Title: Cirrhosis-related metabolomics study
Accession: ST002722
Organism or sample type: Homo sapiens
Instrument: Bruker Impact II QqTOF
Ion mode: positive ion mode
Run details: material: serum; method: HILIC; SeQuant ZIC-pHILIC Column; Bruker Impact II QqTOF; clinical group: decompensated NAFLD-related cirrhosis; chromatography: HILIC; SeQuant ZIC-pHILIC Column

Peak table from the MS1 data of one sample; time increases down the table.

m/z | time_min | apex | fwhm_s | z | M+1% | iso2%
277.179 | 27.54 | 6.7e2 | 49 | - | - | -
663.454 | 27.54 | 5.2e2 | 5 | - | - | -
269.248 | 27.54 | 5.0e2 | 11 | - | - | -
177.054 | 27.57 | 1.1e3 | 54 | - | - | -
109.101 | 27.57 | 7.2e2 | 10 | - | - | -
199.168 | 27.57 | 4.1e2 | 3 | - | - | -
311.201 | 27.58 | 6.7e2 | 15 | - | - | -
325.309 | 27.58 | 5.0e2 | 3 | - | - | -
131.118 | 27.59 | 4.9e2 | 11 | - | - | -
98.976 | 27.60 | 7.4e2 | 7 | - | - | -
197.153 | 27.60 | 3.8e2 | 3 | - | - | -
193.158 | 27.60 | 9.5e2 | 51 | - | - | -
203.076 | 27.60 | 4.9e2 | 5 | - | - | -
109.101 | 27.62 | 9.0e2 | 44 | - | - | -
415.212 | 27.62 | 6.7e2 | 6 | - | - | -
159.049 | 27.62 | 5.2e2 | 3 | - | - | -
73.065 | 27.63 | 7.9e2 | 19 | - | - | -
214.180 | 27.63 | 5.4e2 | 6 | - | - | -
132.102 | 27.64 | 4.9e2 | 19 | - | - | -
325.310 | 27.65 | 5.0e2 | 7 | - | - | -
163.074 | 27.65 | 3.9e2 | 9 | - | - | -
227.201 | 27.67 | 7.3e2 | 14 | - | - | -
311.197 | 27.67 | 6.0e2 | 8 | - | - | -
255.231 | 27.68 | 6.7e2 | 9 | - | - | -
221.115 | 27.68 | 5.6e2 | 3 | - | - | -
268.188 | 27.69 | 4.7e2 | 5 | - | - | -
294.950 | 27.69 | 4.6e2 | 9 | - | - | -
327.008 | 27.71 | 8.6e2 | 41 | - | - | -
297.279 | 27.71 | 9.6e2 | 19 | - | - | -
159.050 | 27.71 | 8.2e2 | 9 | - | - | -
171.101 | 27.71 | 4.9e2 | 6 | - | - | -
311.296 | 27.74 | 7.1e2 | 7 | - | - | -
476.280 | 27.74 | 4.5e2 | 7 | - | - | -
113.060 | 27.74 | 4.2e2 | 7 | - | - | -
415.211 | 27.75 | 5.5e2 | 11 | - | - | -
329.004 | 27.76 | 8.6e2 | 32 | - | - | -
111.117 | 27.76 | 8.0e2 | 24 | - | - | -
211.169 | 27.77 | 1.7e3 | 47 | - | - | -
315.231 | 27.77 | 6.5e2 | 26 | - | - | -
255.231 | 27.77 | 5.5e2 | 4 | - | - | -
199.169 | 27.77 | 5.4e2 | 11 | - | - | -
432.238 | 27.77 | 4.2e2 | 8 | - | - | -
226.180 | 27.79 | 8.3e2 | 52 | - | - | -
244.190 | 27.80 | 8.0e2 | 36 | - | - | -
98.976 | 27.80 | 7.5e2 | 4 | - | - | -
114.090 | 27.82 | 5.4e2 | 6 | - | - | -
161.095 | 27.82 | 4.0e2 | 7 | - | - | -
269.247 | 27.82 | 6.6e2 | 45 | - | - | -
221.117 | 27.82 | 5.0e2 | 12 | - | - | -
394.244 | 27.83 | 4.6e2 | 4 | - | - | -
171.137 | 27.85 | 6.0e2 | 2 | - | - | -
229.179 | 27.85 | 7.2e2 | 43 | - | - | -
436.253 | 27.85 | 5.2e2 | 13 | - | - | -
255.195 | 27.85 | 4.3e2 | 6 | - | - | -
338.341 | 27.85 | 1.3e3 | 11 | - | - | -
663.455 | 27.85 | 6.5e2 | 31 | - | - | -
283.263 | 27.86 | 8.3e2 | 42 | - | - | -
327.005 | 27.87 | 7.4e2 | 5 | - | - | -
255.232 | 27.87 | 6.6e2 | 7 | - | - | -
95.085 | 27.88 | 5.9e2 | 7 | - | - | -
125.071 | 27.88 | 4.4e2 | 4 | - | - | -
251.180 | 27.90 | 8.5e2 | 26 | - | - | -
681.480 | 27.90 | 7.8e2 | 9 | - | - | -
476.272 | 27.90 | 5.3e2 | 7 | - | - | -
171.101 | 27.92 | 5.5e2 | 9 | - | - | -
297.279 | 27.94 | 7.1e2 | 27 | - | - | -
214.180 | 27.95 | 7.9e2 | 43 | - | - | -
116.071 | 27.95 | 4.6e2 | 7 | - | - | -
95.085 | 27.97 | 5.8e2 | 6 | - | - | -
433.233 | 27.97 | 4.7e2 | 7 | - | - | -
169.122 | 27.97 | 4.3e2 | 6 | - | - | -
268.188 | 27.97 | 3.9e2 | 6 | - | - | -
111.117 | 27.98 | 7.4e2 | 11 | - | - | -
131.117 | 27.99 | 6.4e2 | 11 | - | - | -
91.054 | 28.00 | 5.2e2 | 4 | - | - | -
205.085 | 28.01 | 8.1e2 | 42 | - | - | -
132.102 | 28.02 | 4.4e2 | 7 | - | - | -
313.143 | 28.02 | 1.1e3 | 22 | - | - | -
415.211 | 28.03 | 7.3e2 | 36 | - | - | -
417.244 | 28.04 | 7.8e2 | 5 | - | - | -
394.244 | 28.05 | 6.2e2 | 5 | - | - | -
432.239 | 28.05 | 4.6e2 | 4 | - | - | -
457.234 | 28.05 | 4.5e2 | 10 | - | - | -
159.049 | 28.07 | 4.8e2 | 3 | - | - | -
313.275 | 28.07 | 4.3e2 | 6 | - | - | -
294.951 | 28.08 | 5.6e2 | 8 | - | - | -
115.112 | 28.08 | 5.0e2 | 5 | - | - | -
325.310 | 28.09 | 4.9e2 | 13 | - | - | -
111.117 | 28.11 | 7.8e2 | 6 | - | - | -
91.054 | 28.12 | 5.3e2 | 6 | - | - | -
132.102 | 28.12 | 4.7e2 | 6 | - | - | -
244.190 | 28.14 | 8.9e2 | 31 | - | - | -
251.181 | 28.16 | 8.5e2 | 22 | - | - | -
329.005 | 28.16 | 6.2e2 | 16 | - | - | -
116.071 | 28.18 | 5.9e2 | 4 | - | - | -
417.240 | 28.19 | 8.7e2 | 18 | - | - | -
419.256 | 28.19 | 7.8e2 | 27 | - | - | -
313.274 | 28.19 | 4.6e2 | 8 | - | - | -
327.007 | 28.21 | 5.8e2 | 12 | - | - | -
199.169 | 28.22 | 4.8e2 | 16 | - | - | -
459.248 | 28.23 | 7.5e2 | 29 | - | - | -
205.086 | 28.23 | 6.1e2 | 10 | - | - | -
412.255 | 28.25 | 5.1e2 | 9 | - | - | -
91.054 | 28.25 | 3.7e2 | 5 | - | - | -
436.253 | 28.28 | 5.0e2 | 11 | - | - | -
200.164 | 28.28 | 1.6e3 | 67 | - | - | -
393.240 | 28.29 | 2.0e3 | 93 | - | - | -
428.277 | 28.29 | 1.8e3 | 94 | - | - | -
452.277 | 28.29 | 1.6e3 | 71 | 1 | 35 | -
454.292 | 28.29 | 1.3e3 | 30 | - | - | -
476.278 | 28.29 | 7.1e2 | 46 | - | - | -
131.118 | 28.31 | 6.5e2 | 11 | - | - | -
115.112 | 28.32 | 7.6e2 | 19 | - | - | -
111.117 | 28.32 | 7.2e2 | 5 | - | - | -
432.236 | 28.32 | 5.6e2 | 7 | - | - | -
411.251 | 28.34 | 1.7e3 | 69 | - | - | -
457.232 | 28.34 | 5.2e2 | 12 | - | - | -
155.106 | 28.34 | 7.5e2 | 19 | - | - | -
116.071 | 28.37 | 4.3e2 | 6 | - | - | -
95.086 | 28.37 | 4.2e2 | 5 | - | - | -
125.070 | 28.38 | 4.5e2 | 8 | - | - | -
226.179 | 28.43 | 8.5e2 | 11 | - | - | -
457.233 | 28.43 | 5.0e2 | 6 | - | - | -
109.101 | 28.43 | 5.2e2 | 3 | - | - | -
107.967 | 28.44 | 8.8e2 | 16 | - | - | -
172.133 | 28.45 | 8.7e2 | 33 | - | - | -
663.450 | 28.45 | 4.3e2 | 4 | - | - | -
496.337 | 28.45 | 7.4e2 | 9 | - | - | -
327.006 | 28.45 | 5.3e2 | 4 | - | - | -
415.208 | 28.45 | 4.9e2 | 4 | - | - | -
175.147 | 28.46 | 5.6e2 | 3 | - | - | -
436.255 | 28.47 | 4.6e2 | 3 | - | - | -
246.206 | 28.49 | 1.7e3 | 70 | - | - | -
429.280 | 28.50 | 6.6e2 | 15 | - | - | -
294.951 | 28.50 | 6.4e2 | 26 | - | - | -
459.250 | 28.51 | 7.6e2 | 25 | - | - | -
311.200 | 28.53 | 1.2e3 | 23 | - | - | -
437.265 | 28.53 | 1.1e3 | 56 | - | - | -
433.234 | 28.53 | 8.2e2 | 49 | - | - | -
315.231 | 28.54 | 2.0e3 | 7 | - | - | -
255.232 | 28.54 | 6.9e2 | 16 | - | - | -
331.283 | 28.54 | 4.2e2 | 5 | - | - | -
496.340 | 28.56 | 1.2e3 | 23 | - | - | -
417.239 | 28.56 | 7.2e2 | 10 | - | - | -
122.081 | 28.57 | 5.7e2 | 11 | - | - | -
313.275 | 28.57 | 4.9e2 | 6 | - | - | -
115.111 | 28.61 | 7.8e2 | 4 | - | - | -
681.486 | 28.61 | 7.5e2 | 20 | - | - | -
121.122 | 28.61 | 5.2e2 | 9 | - | - | -
438.270 | 28.61 | 4.1e2 | 3 | - | - | -
454.292 | 28.62 | 1.2e3 | 50 | - | - | -
72.081 | 28.62 | 5.5e2 | 4 | - | - | -
86.096 | 28.62 | 6.0e2 | 12 | - | - | -
268.011 | 28.62 | 4.6e2 | 8 | - | - | -
457.231 | 28.63 | 5.3e2 | 8 | - | - | -
104.071 | 28.63 | 5.1e2 | 11 | - | - | -
417.241 | 28.65 | 7.3e2 | 9 | - | - | -
269.211 | 28.65 | 4.9e2 | 5 | - | - | -
79.075 | 28.66 | 6.1e2 | 8 | - | - | -
250.176 | 28.66 | 7.2e2 | 6 | - | - | -
338.340 | 28.67 | 1.1e3 | 4 | - | - | -
419.256 | 28.69 | 6.8e2 | 29 | - | - | -
227.201 | 28.70 | 4.5e2 | 7 | - | - | -
90.055 | 28.70 | 4.3e2 | 4 | - | - | -
394.245 | 28.70 | 4.2e2 | 6 | - | - | -
435.251 | 28.72 | 1.9e3 | 101 | 1 | 38 | -
241.215 | 28.73 | 4.1e2 | 5 | - | - | -
415.211 | 28.76 | 1.1e3 | 23 | - | - | -
283.262 | 28.76 | 8.3e2 | 49 | - | - | -
107.967 | 28.76 | 5.3e2 | 10 | - | - | -
250.179 | 28.76 | 4.5e2 | 7 | - | - | -
265.003 | 28.76 | 7.2e2 | 15 | - | - | -
522.950 | 28.77 | 4.9e2 | 19 | - | - | -
524.371 | 28.78 | 5.0e2 | 15 | - | - | -
311.294 | 28.83 | 1.0e3 | 24 | - | - | -
476.278 | 28.85 | 6.1e2 | 3 | - | - | -
453.280 | 28.85 | 5.0e2 | 6 | - | - | -
269.209 | 28.85 | 3.5e2 | 2 | - | - | -
387.939 | 28.86 | 5.6e2 | 4 | - | - | -
313.146 | 28.86 | 5.7e2 | 5 | - | - | -
136.062 | 28.86 | 5.0e2 | 5 | - | - | -
115.112 | 28.87 | 7.3e2 | 16 | - | - | -
166.965 | 28.87 | 6.2e2 | 3 | - | - | -
268.013 | 28.88 | 4.5e2 | 5 | - | - | -
250.177 | 28.88 | 4.9e2 | 4 | - | - | -
255.231 | 28.90 | 7.4e2 | 7 | - | - | -
436.254 | 28.90 | 5.5e2 | 5 | - | - | -
325.310 | 28.92 | 7.8e2 | 31 | - | - | -
103.112 | 28.92 | 6.0e2 | 20 | - | - | -
476.275 | 28.92 | 4.7e2 | 5 | - | - | -
429.280 | 28.92 | 3.7e2 | 8 | - | - | -
241.216 | 28.93 | 4.8e2 | 10 | - | - | -
90.055 | 28.96 | 5.5e2 | 6 | - | - | -
255.233 | 28.96 | 4.8e2 | 6 | - | - | -
79.075 | 28.96 | 7.3e2 | 12 | - | - | -
329.209 | 28.96 | 5.1e2 | 13 | - | - | -
72.081 | 28.96 | 5.1e2 | 9 | - | - | -
524.369 | 28.96 | 4.6e2 | 11 | - | - | -
522.951 | 28.98 | 6.8e2 | 20 | - | - | -
164.970 | 29.00 | 1.2e3 | 23 | - | - | -
241.177 | 29.00 | 4.9e2 | 6 | - | - | -
255.195 | 29.00 | 4.6e2 | 7 | - | - | -
200.163 | 29.02 | 6.0e2 | 11 | - | - | -
144.101 | 29.02 | 4.4e2 | 6 | - | - | -
419.257 | 29.04 | 6.9e2 | 32 | - | - | -
111.056 | 29.04 | 4.9e2 | 3 | - | - | -
172.132 | 29.06 | 4.2e2 | 10 | - | - | -
211.169 | 29.07 | 5.9e2 | 25 | - | - | -
107.967 | 29.10 | 4.4e2 | 6 | - | - | -
476.275 | 29.10 | 4.4e2 | 8 | - | - | -
122.096 | 29.10 | 4.4e2 | 11 | - | - | -
227.201 | 29.10 | 4.0e2 | 3 | - | - | -
457.232 | 29.13 | 5.6e2 | 17 | - | - | -
268.013 | 29.13 | 5.4e2 | 17 | - | - | -
313.274 | 29.13 | 4.4e2 | 9 | - | - | -
420.333 | 29.13 | 3.8e2 | 7 | - | - | -
417.243 | 29.14 | 6.2e2 | 8 | - | - | -
200.163 | 29.14 | 5.0e2 | 10 | - | - | -
151.096 | 29.14 | 4.3e2 | 9 | - | - | -
103.112 | 29.15 | 1.1e3 | 11 | - | - | -
663.454 | 29.15 | 6.5e2 | 39 | - | - | -
459.251 | 29.16 | 5.3e2 | 5 | - | - | -
269.211 | 29.18 | 6.1e2 | 17 | - | - | -
339.328 | 29.20 | 4.2e2 | 6 | - | - | -
313.145 | 29.23 | 6.3e2 | 11 | - | - | -
315.229 | 29.24 | 1.0e3 | 10 | - | - | -
107.967 | 29.24 | 6.2e2 | 16 | - | - | -
436.255 | 29.27 | 4.5e2 | 7 | - | - | -
269.247 | 29.27 | 1.0e3 | 29 | - | - | -
297.242 | 29.28 | 6.7e2 | 22 | - | - | -
313.142 | 29.29 | 8.1e2 | 3 | - | - | -
90.055 | 29.29 | 5.9e2 | 5 | - | - | -
125.071 | 29.29 | 7.6e2 | 58 | - | - | -
459.248 | 29.29 | 6.0e2 | 5 | - | - | -
250.177 | 29.29 | 5.0e2 | 14 | - | - | -
255.231 | 29.30 | 7.4e2 | 12 | - | - | -
433.236 | 29.33 | 9.3e2 | 49 | - | - | -
524.371 | 29.33 | 6.3e2 | 14 | - | - | -
339.326 | 29.33 | 5.1e2 | 7 | - | - | -
115.112 | 29.35 | 7.9e2 | 25 | - | - | -
199.168 | 29.35 | 5.6e2 | 4 | - | - | -
283.227 | 29.36 | 4.8e2 | 3 | - | - | -
681.484 | 29.37 | 9.6e2 | 52 | - | - | -
126.055 | 29.38 | 4.2e2 | 8 | - | - | -
211.169 | 29.39 | 7.1e2 | 9 | - | - | -
664.457 | 29.42 | 4.3e2 | 13 | - | - | -
199.169 | 29.48 | 4.2e2 | 6 | - | - | -
394.244 | 29.48 | 4.1e2 | 6 | - | - | -
272.969 | 29.49 | 2.4e3 | 98 | - | - | -
200.164 | 29.49 | 4.8e2 | 11 | - | - | -
144.102 | 29.51 | 4.7e2 | 6 | - | - | -
121.122 | 29.51 | 1.0e3 | 16 | - | - | -
283.225 | 29.51 | 5.2e2 | 6 | - | - | -
91.054 | 29.52 | 5.8e2 | 5 | - | - | -
107.967 | 29.52 | 4.8e2 | 14 | - | - | -
294.951 | 29.54 | 9.7e2 | 42 | - | - | -
111.055 | 29.54 | 4.1e2 | 5 | - | - | -
268.013 | 29.55 | 7.0e2 | 24 | - | - | -
171.101 | 29.56 | 6.0e2 | 16 | - | - | -
241.179 | 29.56 | 5.2e2 | 14 | - | - | -
663.454 | 29.57 | 7.0e2 | 23 | - | - | -
269.211 | 29.57 | 6.1e2 | 10 | - | - | -
417.240 | 29.58 | 6.1e2 | 5 | - | - | -
283.263 | 29.63 | 1.4e3 | 120 | - | - | -
297.243 | 29.63 | 6.9e2 | 6 | - | - | -
241.216 | 29.63 | 5.9e2 | 16 | - | - | -
345.206 | 29.63 | 5.8e2 | 4 | - | - | -
325.310 | 29.64 | 7.5e2 | 42 | - | - | -
313.144 | 29.66 | 8.6e2 | 25 | - | - | -
522.950 | 29.66 | 8.5e2 | 85 | - | - | -
199.133 | 29.66 | 4.9e2 | 7 | - | - | -
103.112 | 29.67 | 7.3e2 | 29 | - | - | -
125.071 | 29.67 | 7.1e2 | 16 | - | - | -
268.013 | 29.67 | 7.0e2 | 24 | - | - | -
227.198 | 29.67 | 5.5e2 | 4 | - | - | -
476.276 | 29.67 | 4.6e2 | 9 | - | - | -
155.106 | 29.67 | 4.5e2 | 6 | - | - | -
205.085 | 29.67 | 5.3e2 | 15 | - | - | -
459.249 | 29.72 | 6.1e2 | 12 | - | - | -
329.211 | 29.72 | 6.0e2 | 25 | - | - | -
255.194 | 29.72 | 5.6e2 | 5 | - | - | -
79.075 | 29.74 | 8.7e2 | 59 | - | - | -
136.060 | 29.74 | 4.5e2 | 4 | - | - | -
435.251 | 29.76 | 9.9e2 | 28 | - | - | -
297.278 | 29.77 | 1.1e3 | 69 | - | - | -
227.200 | 29.78 | 4.6e2 | 5 | - | - | -
403.090 | 29.79 | 5.1e2 | 5 | - | - | -
147.112 | 29.80 | 4.7e2 | 9 | - | - | -
419.253 | 29.82 | 4.6e2 | 15 | - | - | -
185.153 | 29.82 | 6.2e2 | 9 | - | - | -
329.209 | 29.82 | 5.5e2 | 7 | - | - | -
135.101 | 29.84 | 5.5e2 | 14 | - | - | -
171.101 | 29.85 | 6.1e2 | 7 | - | - | -
345.207 | 29.85 | 4.0e2 | 9 | - | - | -
212.092 | 29.89 | 4.6e2 | 5 | - | - | -
205.084 | 29.90 | 5.7e2 | 7 | - | - | -
325.309 | 29.91 | 8.3e2 | 27 | - | - | -
459.248 | 29.91 | 6.0e2 | 7 | - | - | -
145.133 | 29.92 | 4.6e2 | 8 | - | - | -
241.216 | 29.92 | 4.1e2 | 4 | - | - | -
91.054 | 29.93 | 6.1e2 | 14 | - | - | -
199.168 | 29.93 | 4.7e2 | 24 | - | - | -
663.457 | 29.95 | 7.6e2 | 15 | - | - | -
268.012 | 29.98 | 4.8e2 | 6 | - | - | -
345.205 | 29.98 | 5.2e2 | 8 | - | - | -
145.133 | 29.98 | 4.6e2 | 8 | - | - | -
269.246 | 30.02 | 1.0e3 | 22 | - | - | -
454.291 | 30.02 | 6.7e2 | 44 | - | - | -
107.967 | 30.02 | 4.6e2 | 11 | - | - | -
417.239 | 30.02 | 4.5e2 | 9 | - | - | -
172.132 | 30.02 | 6.0e2 | 10 | - | - | -
136.061 | 30.04 | 5.3e2 | 3 | - | - | -
212.093 | 30.04 | 5.0e2 | 10 | - | - | -
121.122 | 30.06 | 6.2e2 | 13 | - | - | -
135.101 | 30.06 | 6.0e2 | 4 | - | - | -
185.153 | 30.06 | 5.5e2 | 10 | - | - | -
200.166 | 30.06 | 4.6e2 | 5 | - | - | -
241.215 | 30.07 | 5.5e2 | 4 | - | - | -
329.211 | 30.07 | 5.2e2 | 20 | - | - | -
286.236 | 30.07 | 5.0e2 | 6 | - | - | -
227.200 | 30.08 | 6.0e2 | 22 | - | - | -
130.086 | 30.08 | 5.7e2 | 12 | - | - | -
359.316 | 30.08 | 4.6e2 | 6 | - | - | -
205.085 | 30.09 | 6.0e2 | 9 | - | - | -
171.101 | 30.09 | 5.4e2 | 13 | - | - | -
269.249 | 30.10 | 6.7e2 | 5 | - | - | -
126.054 | 30.10 | 4.8e2 | 4 | - | - | -
311.294 | 30.11 | 1.1e3 | 44 | - | - | -
315.229 | 30.11 | 8.3e2 | 7 | - | - | -
269.211 | 30.13 | 7.4e2 | 42 | - | - | -
393.238 | 30.13 | 6.8e2 | 2 | - | - | -
89.059 | 30.13 | 5.5e2 | 14 | - | - | -
311.257 | 30.13 | 5.0e2 | 6 | - | - | -
213.149 | 30.15 | 6.2e2 | 2 | - | - | -
144.101 | 30.15 | 4.7e2 | 8 | - | - | -
283.227 | 30.16 | 6.4e2 | 6 | - | - | -
155.106 | 30.19 | 4.9e2 | 13 | - | - | -
393.241 | 30.20 | 8.7e2 | 12 | - | - | -
200.164 | 30.20 | 5.3e2 | 9 | - | - | -
297.242 | 30.22 | 9.0e2 | 54 | - | - | -
403.092 | 30.22 | 6.1e2 | 8 | - | - | -
325.312 | 30.24 | 7.1e2 | 5 | - | - | -
294.951 | 30.24 | 6.6e2 | 21 | - | - | -
496.341 | 30.26 | 9.9e2 | 28 | 1 | 39 | -
241.216 | 30.26 | 6.2e2 | 9 | - | - | -
115.071 | 30.29 | 4.8e2 | 11 | - | - | -
185.153 | 30.29 | 4.5e2 | 6 | - | - | -
172.132 | 30.33 | 7.7e2 | 31 | - | - | -
136.061 | 30.33 | 5.9e2 | 11 | - | - | -
102.128 | 30.33 | 4.4e2 | 8 | - | - | -
435.251 | 30.34 | 9.5e2 | 31 | - | - | -
340.033 | 30.34 | 5.8e2 | 8 | - | - | -
213.148 | 30.34 | 5.4e2 | 12 | - | - | -
313.143 | 30.37 | 1.1e3 | 52 | - | - | -
255.194 | 30.37 | 5.0e2 | 11 | - | - | -
144.101 | 30.40 | 6.4e2 | 18 | - | - | -
393.242 | 30.41 | 8.1e2 | 22 | - | - | -
144.981 | 30.41 | 4.5e2 | 9 | - | - | -
191.163 | 30.41 | 2.2e3 | 89 | - | - | -
297.278 | 30.41 | 1.0e3 | 43 | - | - | -
325.308 | 30.41 | 5.9e2 | 10 | - | - | -
155.106 | 30.41 | 4.6e2 | 11 | - | - | -
241.215 | 30.41 | 3.6e2 | 7 | - | - | -
141.113 | 30.44 | 6.2e2 | 10 | - | - | -
200.163 | 30.44 | 5.6e2 | 22 | - | - | -
628.375 | 30.45 | 6.6e2 | 36 | - | - | -
325.311 | 30.48 | 6.5e2 | 13 | - | - | -
241.003 | 30.48 | 1.7e3 | 116 | - | - | -
416.216 | 30.48 | 1.0e3 | 34 | - | - | -
185.152 | 30.48 | 5.5e2 | 6 | - | - | -
147.113 | 30.51 | 6.3e2 | 14 | - | - | -
524.374 | 30.51 | 5.7e2 | 9 | - | - | -
345.204 | 30.52 | 5.9e2 | 15 | - | - | -
368.067 | 30.52 | 5.8e2 | 24 | - | - | -
244.190 | 30.52 | 4.2e2 | 9 | - | - | -
329.210 | 30.53 | 5.5e2 | 9 | - | - | -
102.127 | 30.55 | 6.3e2 | 6 | - | - | -
91.054 | 30.55 | 6.1e2 | 18 | - | - | -
255.196 | 30.55 | 5.8e2 | 7 | - | - | -
185.116 | 30.55 | 5.7e2 | 9 | - | - | -
269.247 | 30.58 | 9.6e2 | 21 | - | - | -
283.227 | 30.58 | 6.7e2 | 6 | - | - | -
213.148 | 30.58 | 5.2e2 | 14 | - | - | -
115.071 | 30.58 | 4.4e2 | 4 | - | - | -
211.169 | 30.58 | 8.2e2 | 81 | - | - | -
664.457 | 30.58 | 5.3e2 | 36 | - | - | -
251.989 | 30.58 | 4.9e2 | 13 | - | - | -
144.981 | 30.58 | 4.6e2 | 7 | - | - | -
241.216 | 30.58 | 4.5e2 | 12 | - | - | -
452.278 | 30.58 | 7.9e2 | 11 | - | - | -
145.133 | 30.58 | 6.7e2 | 17 | - | - | -
239.199 | 30.58 | 4.2e2 | 7 | - | - | -
113.060 | 30.61 | 6.0e2 | 25 | - | - | -
199.167 | 30.62 | 4.9e2 | 12 | - | - | -
428.278 | 30.63 | 5.9e2 | 20 | - | - | -
339.344 | 30.67 | 5.8e2 | 13 | - | - | -
119.087 | 30.70 | 5.4e2 | 14 | - | - | -
269.210 | 30.70 | 4.4e2 | 4 | - | - | -
89.059 | 30.70 | 7.7e2 | 15 | - | - | -
344.225 | 30.70 | 5.3e2 | 25 | - | - | -
